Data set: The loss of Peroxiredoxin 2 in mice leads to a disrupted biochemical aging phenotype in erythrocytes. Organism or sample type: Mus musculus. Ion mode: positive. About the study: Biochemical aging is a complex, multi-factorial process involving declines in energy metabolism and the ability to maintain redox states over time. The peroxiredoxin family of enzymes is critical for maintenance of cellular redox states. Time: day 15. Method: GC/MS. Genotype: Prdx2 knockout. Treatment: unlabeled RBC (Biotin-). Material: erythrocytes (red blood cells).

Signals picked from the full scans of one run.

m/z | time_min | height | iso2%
99.0 | 3.89 | 1.1e5 | -
106.1 | 3.89 | 9.8e4 | -
50.3 | 3.89 | 9.0e4 | -
51.1 | 3.89 | 1.3e5 | -
96.9 | 3.89 | 1.1e5 | -
143.1 | 3.89 | 9.2e4 | -
190.5 | 3.89 | 8.0e4 | -
146.4 | 3.90 | 1.9e5 | -
132.8 | 3.90 | 7.0e4 | -
120.1 | 3.91 | 2.1e5 | -
119.2 | 3.91 | 9.8e4 | -
104.1 | 3.91 | 8.2e4 | -
103.0 | 3.91 | 8.7e4 | -
221.2 | 3.91 | 6.5e4 | -
283.1 | 3.92 | 7.2e4 | -
126.2 | 3.92 | 8.1e4 | -
282.2 | 3.94 | 9.8e4 | -
248.2 | 3.94 | 7.0e4 | -
128.7 | 3.96 | 8.1e4 | -
157.2 | 3.96 | 2.4e5 | 8
156.7 | 3.96 | 1.6e5 | -
66.2 | 3.96 | 9.1e4 | -
128.2 | 3.96 | 6.7e4 | -
76.0 | 3.96 | 1.9e5 | -
172.2 | 3.96 | 7.4e4 | -
143.2 | 3.96 | 6.6e4 | -
149.1 | 3.99 | 8.5e4 | -
194.1 | 3.99 | 8.9e4 | -
133.0 | 4.01 | 1.2e5 | -
206.1 | 4.01 | 9.9e4 | -
76.3 | 4.01 | 1.1e5 | -
170.2 | 4.02 | 6.7e4 | -
50.3 | 4.03 | 8.5e4 | -
141.2 | 4.03 | 1.2e5 | -
57.1 | 4.04 | 2.2e5 | -
141.0 | 4.04 | 1.5e5 | -
54.1 | 4.04 | 1.5e5 | -
125.2 | 4.04 | 1.4e5 | -
84.1 | 4.04 | 1.4e5 | -
66.2 | 4.04 | 1.1e5 | -
68.1 | 4.04 | 1.1e5 | -
85.0 | 4.04 | 1.0e5 | -
124.0 | 4.04 | 9.9e4 | -
53.1 | 4.04 | 9.0e4 | -
112.2 | 4.04 | 8.4e4 | -
187.4 | 4.04 | 7.1e4 | -
55.1 | 4.04 | 2.3e5 | -
96.1 | 4.04 | 1.1e5 | -
124.4 | 4.04 | 1.0e5 | -
156.0 | 4.04 | 8.9e4 | -
146.2 | 4.04 | 8.1e4 | -
52.2 | 4.04 | 7.4e4 | -
128.9 | 4.04 | 7.3e4 | -
113.0 | 4.04 | 7.1e4 | -
67.1 | 4.04 | 6.4e4 | -
99.7 | 4.04 | 6.3e4 | -
133.0 | 4.06 | 1.1e5 | -
206.5 | 4.06 | 1.3e5 | -
248.1 | 4.06 | 2.0e5 | -
208.7 | 4.06 | 6.8e4 | -
128.6 | 4.08 | 1.1e5 | -
144.5 | 4.09 | 2.9e5 | -
173.3 | 4.09 | 2.5e5 | -
58.1 | 4.09 | 2.4e5 | -
172.5 | 4.09 | 2.3e5 | -
316.1 | 4.09 | 2.2e5 | 14
130.3 | 4.09 | 2.0e5 | -
159.0 | 4.09 | 1.9e5 | -
70.1 | 4.09 | 1.9e5 | -
103.0 | 4.09 | 1.6e5 | -
191.1 | 4.09 | 1.5e5 | -
205.1 | 4.09 | 1.4e5 | -
121.2 | 4.09 | 1.1e5 | -
136.1 | 4.09 | 1.1e5 | -
57.1 | 4.09 | 1.1e5 | -
220.1 | 4.09 | 1.1e5 | -
85.1 | 4.09 | 1.0e5 | -
66.0 | 4.09 | 1.0e5 | -
177.2 | 4.09 | 9.9e4 | -
118.8 | 4.09 | 9.8e4 | -
122.0 | 4.09 | 8.9e4 | -
155.1 | 4.09 | 8.2e4 | -
91.2 | 4.09 | 6.5e4 | -
161.2 | 4.09 | 6.5e4 | -
179.3 | 4.09 | 6.3e4 | -
192.2 | 4.09 | 2.9e5 | -
178.1 | 4.09 | 2.4e5 | -
99.2 | 4.09 | 2.2e5 | -
144.0 | 4.09 | 2.0e5 | -
119.4 | 4.09 | 1.9e5 | -
189.2 | 4.09 | 1.8e5 | -
196.1 | 4.09 | 1.6e5 | 9
137.1 | 4.09 | 1.5e5 | -
143.2 | 4.09 | 1.5e5 | -
193.2 | 4.09 | 1.4e5 | -
116.0 | 4.09 | 1.3e5 | -
87.2 | 4.09 | 1.3e5 | -
105.0 | 4.09 | 1.2e5 | -
118.1 | 4.09 | 1.1e5 | -
63.1 | 4.09 | 1.0e5 | -
